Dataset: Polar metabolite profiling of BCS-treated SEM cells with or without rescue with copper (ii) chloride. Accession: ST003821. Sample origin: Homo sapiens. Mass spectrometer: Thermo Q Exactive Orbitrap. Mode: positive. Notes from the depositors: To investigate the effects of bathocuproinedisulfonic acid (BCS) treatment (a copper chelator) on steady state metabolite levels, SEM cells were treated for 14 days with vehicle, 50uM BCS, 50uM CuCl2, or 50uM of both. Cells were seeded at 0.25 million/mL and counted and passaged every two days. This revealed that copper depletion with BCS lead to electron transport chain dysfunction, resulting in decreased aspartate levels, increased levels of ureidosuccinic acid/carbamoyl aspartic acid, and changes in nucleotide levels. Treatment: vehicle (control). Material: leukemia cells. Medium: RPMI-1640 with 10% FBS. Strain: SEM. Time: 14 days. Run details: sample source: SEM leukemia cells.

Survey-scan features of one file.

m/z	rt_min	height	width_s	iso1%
169.086	19.39	8.4e4	70	-
252.049	19.47	7.3e4	58	-
168.123	19.52	9.5e4	76	-
241.154	19.57	7.6e4	78	-
234.870	19.60	6.3e4	19	-
328.873	19.60	5.8e4	22	-
526.716	19.60	5.4e4	15	-
322.831	19.62	2.4e5	19	-
394.845	19.62	6.3e4	26	-
324.829	19.62	5.8e4	14	-
444.769	19.62	5.6e4	15	-
266.865	19.65	3.6e5	17	-
388.803	19.65	1.1e5	14	-
234.923	19.65	6.6e4	23	-
366.820	19.65	6.2e4	17	-
306.857	19.67	1.8e5	15	-
406.850	19.67	6.9e4	17	-
372.828	19.72	7.1e4	16	-
202.918	19.72	5.4e4	25	-
250.891	19.75	2.0e5	23	-
184.920	19.75	1.6e5	25	-
218.896	19.75	7.3e4	23	-
454.813	19.75	6.1e4	25	-
390.876	19.78	1.6e5	20	-
290.884	19.78	1.3e5	22	-
312.899	19.78	1.3e5	26	-
290.918	19.78	6.5e4	28	-
157.086	19.83	6.1e4	66	-
124.097	19.83	5.9e4	70	-
219.983	19.83	5.6e4	22	-
161.050	19.85	2.6e5	49	-
102.055	19.85	9.9e4	81	-
177.160	19.85	8.1e4	72	-
362.897	19.85	6.1e4	19	-
143.040	19.88	5.3e5	48	-
244.190	19.88	1.5e5	82	-
164.067	19.88	1.3e5	48	-
218.949	19.88	9.2e4	20	-
136.950	19.88	5.9e4	15	-
102.128	19.91	4.2e5	88	-
165.088	19.91	1.1e5	31	-
173.117	19.91	7.7e4	72	-
130.050	19.91	7.1e4	75	-
296.925	19.93	2.1e5	17	-
123.040	19.93	1.7e5	69	-
139.018	19.93	1.4e5	37	-
378.872	19.93	1.0e5	22	-
140.972	19.93	8.2e4	22	-
128.071	19.93	6.2e4	72	-
196.967	19.93	5.5e4	17	-
239.139	19.96	2.3e5	69	18
119.040	19.96	2.1e5	37	-
197.017	19.96	1.9e5	28	-
205.191	19.96	1.6e5	85	-
90.091	19.96	1.5e5	84	-
141.051	19.96	1.2e5	43	-
270.148	19.96	1.2e5	34	-
156.077	19.96	7.4e4	36	-
315.969	19.96	7.4e4	17	-
194.085	19.96	7.0e4	61	-
449.336	19.96	5.6e4	20	-
180.044	19.96	5.4e4	36	-
214.091	19.98	2.1e5	68	-
194.118	19.98	1.7e5	75	-
174.001	19.98	1.6e5	28	-
97.991	19.98	1.5e5	39	-
233.967	19.98	1.5e5	19	-
152.128	19.98	1.2e5	78	-
168.946	19.98	1.1e5	17	-
297.959	19.98	1.1e5	17	-
257.968	19.98	9.5e4	17	-
186.944	19.98	8.1e4	15	-
137.050	19.98	7.6e4	29	-
172.097	19.98	6.8e4	75	-
162.929	19.98	6.6e4	15	-
216.011	19.98	6.6e4	23	-
127.075	19.98	6.2e4	75	-
129.091	19.98	5.7e4	69	-
187.133	19.98	5.5e4	70	-
1060.640	28.46	1.5e5	34	-
1043.612	28.51	6.7e4	28	-
1062.647	28.52	6.3e4	31	35
1044.615	28.52	6.2e4	29	-
1061.644	28.55	1.3e5	32	-
